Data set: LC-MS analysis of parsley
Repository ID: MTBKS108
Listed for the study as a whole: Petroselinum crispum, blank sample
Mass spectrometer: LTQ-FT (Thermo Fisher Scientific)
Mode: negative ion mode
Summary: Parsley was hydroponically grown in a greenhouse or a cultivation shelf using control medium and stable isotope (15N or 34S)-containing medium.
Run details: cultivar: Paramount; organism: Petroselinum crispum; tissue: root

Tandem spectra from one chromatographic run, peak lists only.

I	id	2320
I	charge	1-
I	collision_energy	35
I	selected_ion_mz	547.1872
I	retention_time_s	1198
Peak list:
537.7526:0.05
529.2946:0.16
501.3099:1.00
484.1382:0.08
455.2304:0.23
384.9030:0.05
367.0465:0.11
341.1906:0.04
264.9147:0.05
204.7906:0.05
//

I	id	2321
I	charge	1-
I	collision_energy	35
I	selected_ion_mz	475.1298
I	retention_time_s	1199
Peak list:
457.2791:0.19
455.2191:0.05
454.0830:0.07
440.8862:0.13
431.2690:0.30
429.3810:0.32
428.7647:0.04
416.1165:0.09
385.3210:0.33
383.1306:1.00
353.2212:0.11
341.9380:0.16
341.0012:0.05
339.1275:0.05
267.2537:0.05
//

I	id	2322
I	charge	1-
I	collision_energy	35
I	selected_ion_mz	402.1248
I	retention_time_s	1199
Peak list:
384.1961:0.97
383.1679:0.52
374.0100:0.21
356.2390:1.00
341.8340:0.34
327.8784:0.17
326.1534:0.33
325.1091:0.20
305.8766:0.24
288.7756:0.26
220.0916:0.60
189.1637:0.28
//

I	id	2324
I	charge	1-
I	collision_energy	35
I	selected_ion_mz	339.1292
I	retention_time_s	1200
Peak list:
207.0475:1.00
160.9602:0.07
//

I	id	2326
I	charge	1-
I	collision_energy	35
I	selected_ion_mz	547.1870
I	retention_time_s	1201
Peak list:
529.1282:0.13
511.1084:0.06
501.2330:1.00
475.6781:0.05
463.1466:0.26
455.3362:0.27
439.3371:0.16
425.2489:0.16
355.2351:0.15
327.1031:0.26
325.3827:0.37
309.0022:0.24
275.0829:0.08
247.2626:0.19
206.8223:0.30
205.0902:0.04
//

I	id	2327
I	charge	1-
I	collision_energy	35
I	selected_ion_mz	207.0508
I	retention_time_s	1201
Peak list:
175.0463:0.78
163.0158:0.06
160.9828:1.00
156.9695:0.06
143.0245:0.04
131.0311:0.36
113.0035:0.06
100.9426:0.08
//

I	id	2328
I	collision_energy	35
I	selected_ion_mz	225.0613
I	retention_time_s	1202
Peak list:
207.0443:0.06
189.1192:0.05
179.0784:1.00
138.9015:0.06
//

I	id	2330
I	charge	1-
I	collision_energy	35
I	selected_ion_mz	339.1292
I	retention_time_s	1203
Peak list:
207.0489:1.00
161.0552:0.07
//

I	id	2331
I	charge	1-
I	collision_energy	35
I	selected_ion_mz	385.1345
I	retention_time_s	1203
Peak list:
340.0851:1.00
//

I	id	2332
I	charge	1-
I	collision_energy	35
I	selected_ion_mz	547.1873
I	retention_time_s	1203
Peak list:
528.9225:0.83
517.1810:0.10
501.2139:1.00
484.1591:0.19
433.2733:0.08
429.3738:0.35
395.4260:0.06
365.0094:0.12
355.1837:0.10
296.0281:0.29
285.1825:0.91
257.0966:0.09
219.0730:0.06
//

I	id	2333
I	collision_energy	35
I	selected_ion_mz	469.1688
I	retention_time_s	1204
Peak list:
432.8146:0.11
425.2661:0.16
422.9153:0.97
395.1908:0.09
385.1115:0.96
363.2874:0.05
350.8980:0.06
339.2316:1.00
335.2697:0.14
323.2076:0.06
309.2069:0.15
301.1301:0.06
290.9579:0.05
285.0594:0.05
279.1326:0.05
274.9359:0.17
263.3028:0.04
206.9481:0.04
//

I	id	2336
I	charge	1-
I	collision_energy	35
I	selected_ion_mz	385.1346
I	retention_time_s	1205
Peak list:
339.1354:1.00
//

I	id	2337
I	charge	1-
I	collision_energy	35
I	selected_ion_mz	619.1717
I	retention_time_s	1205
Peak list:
601.2950:0.26
587.2549:1.00
569.2121:0.05
543.2339:0.57
525.3389:0.12
471.3171:0.35
453.2000:0.06
429.3254:0.88
411.2751:0.09
//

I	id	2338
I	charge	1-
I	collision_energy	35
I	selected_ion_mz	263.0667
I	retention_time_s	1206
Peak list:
245.0396:1.00
//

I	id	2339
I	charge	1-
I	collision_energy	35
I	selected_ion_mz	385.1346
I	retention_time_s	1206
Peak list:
341.1453:1.00
340.4569:0.06
//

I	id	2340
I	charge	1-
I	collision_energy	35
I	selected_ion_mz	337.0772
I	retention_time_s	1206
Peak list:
277.0663:1.00
//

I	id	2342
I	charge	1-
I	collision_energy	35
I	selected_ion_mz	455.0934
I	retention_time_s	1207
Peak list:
371.1829:0.14
364.1002:0.20
309.0636:0.92
285.2454:0.05
275.1461:0.07
257.1972:0.13
191.0518:1.00
//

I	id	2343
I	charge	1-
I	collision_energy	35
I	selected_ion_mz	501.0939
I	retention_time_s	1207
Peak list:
483.0299:1.00
441.4023:0.38
440.2796:0.62
435.2040:0.25
423.5125:0.25
396.1898:0.13
395.3004:0.07
385.3283:0.10
384.1352:0.24
371.3423:0.30
369.1926:0.06
326.8555:0.19
301.2365:0.59
217.2310:0.45
191.1261:0.49
171.1605:0.30
//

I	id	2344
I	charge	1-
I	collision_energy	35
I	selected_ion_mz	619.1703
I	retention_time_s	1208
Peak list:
601.3541:0.28
587.2441:0.93
575.3661:0.04
569.4089:0.06
543.2650:0.62
525.2327:0.11
471.3058:0.38
429.2030:1.00
411.2161:0.09
//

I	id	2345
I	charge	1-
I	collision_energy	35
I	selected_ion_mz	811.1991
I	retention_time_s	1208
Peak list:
793.5601:1.00
767.5530:0.98
660.9247:0.19
659.9496:0.30
621.6386:0.25
619.1772:0.49
594.8523:0.41
565.5148:0.22
547.0751:0.19
372.7851:0.12
264.9379:0.23
263.2786:0.43
//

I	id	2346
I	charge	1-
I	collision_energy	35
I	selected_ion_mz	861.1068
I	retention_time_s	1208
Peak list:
738.2557:0.05
737.0788:0.66
736.0141:1.00
668.3313:0.07
596.0211:0.05
545.1201:0.88
544.1480:0.67
//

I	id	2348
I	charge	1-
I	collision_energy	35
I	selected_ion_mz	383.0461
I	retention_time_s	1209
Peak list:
341.1425:1.00
323.2214:0.18
191.1217:0.08
//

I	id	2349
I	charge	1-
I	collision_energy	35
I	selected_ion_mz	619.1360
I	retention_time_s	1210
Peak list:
601.2649:0.26
587.3644:0.94
575.3721:0.04
543.2404:0.57
525.3686:0.10
471.3501:0.36
453.2739:0.07
429.2970:1.00
411.1785:0.07
//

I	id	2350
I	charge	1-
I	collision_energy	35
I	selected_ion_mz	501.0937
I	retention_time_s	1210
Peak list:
483.0064:1.00
440.0473:0.33
438.9591:0.37
413.1888:0.14
403.1328:0.47
396.9443:0.17
395.2080:0.25
371.2423:0.93
352.8994:0.16
339.1774:0.37
333.1244:0.15
324.7786:0.22
318.9528:0.22
300.9802:0.11
283.0814:0.44
263.2901:0.24
191.1472:0.17
145.0587:0.12
//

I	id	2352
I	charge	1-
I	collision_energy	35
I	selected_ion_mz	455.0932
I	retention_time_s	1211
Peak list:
437.3554:0.21
411.0190:0.20
368.0944:0.30
366.8360:1.00
357.1350:0.46
354.9783:0.40
295.9302:0.36
191.1001:0.51
171.1312:0.29
//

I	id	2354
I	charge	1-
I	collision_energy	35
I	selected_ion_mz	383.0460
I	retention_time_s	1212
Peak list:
365.1777:0.16
341.1205:1.00
337.0688:0.11
323.1451:0.40
280.2619:0.05
271.0012:0.05
267.0121:0.18
221.1886:0.09
191.1167:0.58
178.9027:0.05
154.9867:0.05
125.0856:0.04
//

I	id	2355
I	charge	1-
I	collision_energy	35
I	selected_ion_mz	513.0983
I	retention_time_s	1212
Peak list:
495.4086:0.13
453.4302:0.07
425.4720:0.05
320.9684:1.00
319.0732:0.04
//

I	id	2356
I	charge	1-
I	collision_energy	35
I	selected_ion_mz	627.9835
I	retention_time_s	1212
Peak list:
610.3824:0.07
609.6929:0.19
584.2672:0.05
435.8772:1.00
301.1627:0.16
300.0382:0.12
295.1935:0.08
267.8149:0.10
//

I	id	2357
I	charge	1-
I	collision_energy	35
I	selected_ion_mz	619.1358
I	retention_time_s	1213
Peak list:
601.3044:0.24
587.2582:0.92
575.2827:0.07
543.2694:0.54
525.3820:0.07
472.9119:0.05
471.2532:0.35
453.2692:0.04
429.2322:1.00
411.3784:0.14
317.1441:0.07
//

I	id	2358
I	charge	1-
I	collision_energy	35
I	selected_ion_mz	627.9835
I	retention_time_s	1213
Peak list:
610.4921:0.05
489.1173:0.10
437.0745:1.00
333.0506:0.05
287.1606:0.04
243.0047:0.05
//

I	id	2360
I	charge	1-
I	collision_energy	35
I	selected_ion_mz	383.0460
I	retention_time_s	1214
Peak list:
364.9570:0.06
363.7323:0.05
354.9212:0.06
347.2476:0.05
341.3294:0.33
337.3403:0.14
323.3775:0.14
293.0876:0.14
191.0411:1.00
172.9166:0.07
149.1671:0.07
131.0573:0.11
112.9690:0.05
111.0478:0.20
//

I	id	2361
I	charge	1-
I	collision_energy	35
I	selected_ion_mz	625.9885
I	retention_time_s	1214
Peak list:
540.0530:0.26
505.0906:0.30
438.1325:0.05
436.0078:1.00
434.9702:0.08
391.9890:0.12
320.3772:0.05
301.7479:0.11
292.0515:0.16
286.0710:0.20
//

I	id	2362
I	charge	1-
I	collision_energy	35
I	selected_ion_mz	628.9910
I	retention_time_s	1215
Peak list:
437.0731:1.00
436.0164:0.05
333.2341:0.06
287.2322:0.10
243.1017:0.11
//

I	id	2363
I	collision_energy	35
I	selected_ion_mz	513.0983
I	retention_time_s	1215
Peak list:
496.3599:0.13
495.0567:0.12
425.2725:0.07
378.3987:0.11
329.2699:0.06
320.9658:1.00
319.2012:0.11
303.0330:0.12
219.0098:0.25
//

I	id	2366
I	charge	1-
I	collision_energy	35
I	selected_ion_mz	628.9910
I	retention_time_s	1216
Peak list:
584.1764:0.04
437.1327:1.00
436.2079:0.05
332.7829:0.09
//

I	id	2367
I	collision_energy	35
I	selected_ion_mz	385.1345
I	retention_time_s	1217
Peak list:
339.1856:1.00
//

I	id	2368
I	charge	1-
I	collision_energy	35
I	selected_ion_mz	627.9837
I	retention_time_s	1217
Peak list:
446.1511:0.09
438.3241:0.38
436.1415:0.74
435.1702:1.00
417.0370:0.19
392.3848:0.22
381.3157:0.45
362.8055:0.39
348.2020:0.32
331.9142:0.24
314.1492:0.36
//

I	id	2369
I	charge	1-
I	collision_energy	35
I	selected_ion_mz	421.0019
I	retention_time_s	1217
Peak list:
403.1528:0.07
191.0525:1.00
//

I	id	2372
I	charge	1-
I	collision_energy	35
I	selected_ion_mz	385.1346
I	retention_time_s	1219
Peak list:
339.1882:1.00
//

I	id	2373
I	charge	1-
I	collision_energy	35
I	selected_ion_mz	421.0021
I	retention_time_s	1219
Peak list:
403.0279:0.10
191.0509:1.00
//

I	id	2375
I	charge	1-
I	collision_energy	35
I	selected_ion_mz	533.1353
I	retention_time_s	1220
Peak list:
515.3931:0.65
471.0137:0.37
457.2303:0.41
435.1208:0.39
311.1675:1.00
//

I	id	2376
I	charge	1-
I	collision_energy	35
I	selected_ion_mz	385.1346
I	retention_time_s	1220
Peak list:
340.2021:1.00
339.2473:0.11
//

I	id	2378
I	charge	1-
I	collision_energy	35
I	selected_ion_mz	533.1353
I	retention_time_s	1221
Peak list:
516.1743:0.17
515.0123:0.55
489.0468:0.75
428.9366:0.18
341.0931:1.00
//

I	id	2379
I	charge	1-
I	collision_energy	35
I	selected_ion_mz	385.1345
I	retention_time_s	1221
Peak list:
340.1703:1.00
339.1918:0.10
//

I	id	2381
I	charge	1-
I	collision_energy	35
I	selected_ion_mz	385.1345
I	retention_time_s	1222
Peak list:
341.1920:1.00
340.2242:0.35
339.1689:0.06
//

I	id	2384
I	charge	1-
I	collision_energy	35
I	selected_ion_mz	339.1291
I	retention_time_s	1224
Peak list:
207.0411:1.00
161.0462:0.09
//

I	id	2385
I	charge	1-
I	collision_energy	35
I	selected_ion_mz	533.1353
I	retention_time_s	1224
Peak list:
515.4072:1.00
497.2237:0.20
489.4106:0.26
487.3485:0.09
447.0673:0.40
435.0513:0.27
429.2119:0.78
//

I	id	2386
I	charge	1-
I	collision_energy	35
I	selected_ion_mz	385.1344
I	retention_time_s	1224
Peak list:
341.1746:1.00
340.2408:0.51
339.1881:0.07
//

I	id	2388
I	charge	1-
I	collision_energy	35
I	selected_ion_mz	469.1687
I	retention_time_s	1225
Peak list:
451.0018:0.07
422.9695:0.24
385.1091:0.37
364.9312:0.05
339.2297:1.00
257.2905:0.07
//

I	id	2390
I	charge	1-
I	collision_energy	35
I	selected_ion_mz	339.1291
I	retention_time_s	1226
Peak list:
207.0459:1.00
161.0576:0.06
//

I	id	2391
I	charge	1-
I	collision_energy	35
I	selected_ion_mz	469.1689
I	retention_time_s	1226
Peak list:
451.2028:0.12
423.0134:0.19
385.0892:0.24
365.0171:0.11
339.2012:1.00
289.1774:0.05
//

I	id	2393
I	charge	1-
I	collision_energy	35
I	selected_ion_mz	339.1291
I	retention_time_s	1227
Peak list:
208.1535:0.35
207.0395:1.00
160.9730:0.09
//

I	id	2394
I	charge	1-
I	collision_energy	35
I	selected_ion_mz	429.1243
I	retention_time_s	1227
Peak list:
383.1120:1.00
339.2127:0.27
//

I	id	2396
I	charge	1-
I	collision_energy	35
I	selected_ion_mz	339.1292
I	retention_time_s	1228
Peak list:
207.0991:1.00
161.0293:0.07
//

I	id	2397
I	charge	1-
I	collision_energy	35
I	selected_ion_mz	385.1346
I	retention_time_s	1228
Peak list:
341.2122:1.00
340.2767:0.42
339.3575:0.08
//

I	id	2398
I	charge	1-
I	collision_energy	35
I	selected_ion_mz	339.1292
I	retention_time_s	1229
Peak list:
208.1057:0.20
207.1001:1.00
161.0091:0.07
//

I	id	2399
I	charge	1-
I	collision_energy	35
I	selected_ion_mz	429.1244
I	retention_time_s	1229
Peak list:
383.1134:1.00
341.1006:0.13
339.2700:0.42
297.0106:0.05
//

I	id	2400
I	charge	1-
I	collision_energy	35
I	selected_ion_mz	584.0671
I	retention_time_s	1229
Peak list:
566.1830:0.18
496.0439:0.12
494.2193:0.15
480.1384:1.00
450.0723:0.09
394.1484:0.26
199.9727:0.37
//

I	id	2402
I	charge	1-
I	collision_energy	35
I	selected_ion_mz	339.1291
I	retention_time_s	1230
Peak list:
208.0200:0.19
207.0656:1.00
161.0526:0.08
//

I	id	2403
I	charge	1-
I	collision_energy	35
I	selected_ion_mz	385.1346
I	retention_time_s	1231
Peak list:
341.2498:1.00
340.3063:0.40
339.2413:0.07
//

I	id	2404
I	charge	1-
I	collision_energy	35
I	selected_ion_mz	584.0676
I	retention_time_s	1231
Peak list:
566.1661:0.37
523.6045:0.06
496.1913:0.15
494.1628:0.12
480.1480:1.00
450.1502:0.04
394.1665:0.31
199.8594:0.37
//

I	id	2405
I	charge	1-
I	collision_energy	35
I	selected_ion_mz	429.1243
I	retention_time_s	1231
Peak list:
411.2366:0.06
385.2045:0.13
383.1695:1.00
341.2167:0.05
339.2147:0.64
297.2520:0.10
//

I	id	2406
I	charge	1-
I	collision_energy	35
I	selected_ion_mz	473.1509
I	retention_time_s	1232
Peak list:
455.0431:0.39
453.2150:0.75
436.9114:0.10
435.0141:0.14
429.3526:0.26
427.0094:0.50
401.0631:0.21
387.0486:0.44
369.6896:0.15
357.1019:0.18
353.9744:0.21
343.1401:0.26
342.0607:0.65
341.2444:1.00
340.4183:0.78
339.2192:0.29
305.2477:0.29
303.7600:0.09
//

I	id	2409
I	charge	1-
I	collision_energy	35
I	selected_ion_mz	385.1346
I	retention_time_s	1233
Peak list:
341.2114:1.00
340.2679:0.37
339.1883:0.05
//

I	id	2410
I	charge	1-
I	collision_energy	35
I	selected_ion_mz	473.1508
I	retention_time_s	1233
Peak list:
455.3529:1.00
454.2796:0.06
453.2339:0.33
427.1154:0.69
393.3659:0.14
387.0741:0.08
385.3218:0.13
383.2716:0.33
381.0465:0.12
367.1585:0.07
343.2575:0.76
342.1182:0.36
341.2300:0.67
339.1121:0.15
323.9674:0.09
311.2718:0.11
303.8389:0.22
283.0827:0.07
//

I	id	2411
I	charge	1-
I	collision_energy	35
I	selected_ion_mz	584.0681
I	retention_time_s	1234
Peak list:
566.2585:0.26
496.0867:0.22
494.2356:0.11
480.1967:1.00
450.3646:0.14
394.1248:0.18
199.8683:0.46
//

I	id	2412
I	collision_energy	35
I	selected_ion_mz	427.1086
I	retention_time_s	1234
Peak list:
383.1124:1.00
341.1284:0.04
//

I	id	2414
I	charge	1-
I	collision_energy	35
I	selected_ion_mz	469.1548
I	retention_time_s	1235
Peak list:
423.0301:0.21
385.0992:0.21
339.2208:1.00
//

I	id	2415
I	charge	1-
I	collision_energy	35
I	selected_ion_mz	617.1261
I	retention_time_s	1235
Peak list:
599.1897:0.16
598.4167:0.04
487.2224:0.33
341.0242:0.43
309.2195:1.00
308.1216:0.08
307.1376:0.16
291.0083:0.05
275.1395:0.35
257.1339:0.12
213.1464:0.04
//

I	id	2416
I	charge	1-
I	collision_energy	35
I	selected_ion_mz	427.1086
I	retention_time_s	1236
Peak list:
383.2056:1.00
//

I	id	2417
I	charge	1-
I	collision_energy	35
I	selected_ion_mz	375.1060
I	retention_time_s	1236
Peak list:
339.2122:1.00
271.0685:0.06
//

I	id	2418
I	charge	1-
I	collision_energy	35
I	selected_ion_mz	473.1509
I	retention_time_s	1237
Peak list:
455.1516:0.82
453.1664:0.74
427.1676:1.00
411.0578:0.09
389.1411:0.24
383.0225:0.70
381.1728:0.45
343.1934:0.64
342.3523:0.59
341.1900:0.76
340.1487:0.09
336.9607:0.21
321.1687:0.19
310.7328:0.32
303.7212:0.35
281.1294:0.13
202.1004:0.14
132.8367:0.46
//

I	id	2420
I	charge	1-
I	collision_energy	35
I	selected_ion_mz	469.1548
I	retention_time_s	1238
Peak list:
422.8927:0.18
385.0847:0.18
339.1755:1.00
//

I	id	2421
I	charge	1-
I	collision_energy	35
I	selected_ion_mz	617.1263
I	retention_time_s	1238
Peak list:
599.2653:0.14
487.1387:0.29
486.1832:0.06
341.1407:0.37
340.0839:0.05
309.1171:1.00
308.3300:0.11
307.1454:0.15
291.1224:0.05
275.2050:0.34
274.3071:0.05
257.0931:0.13
213.0930:0.04
//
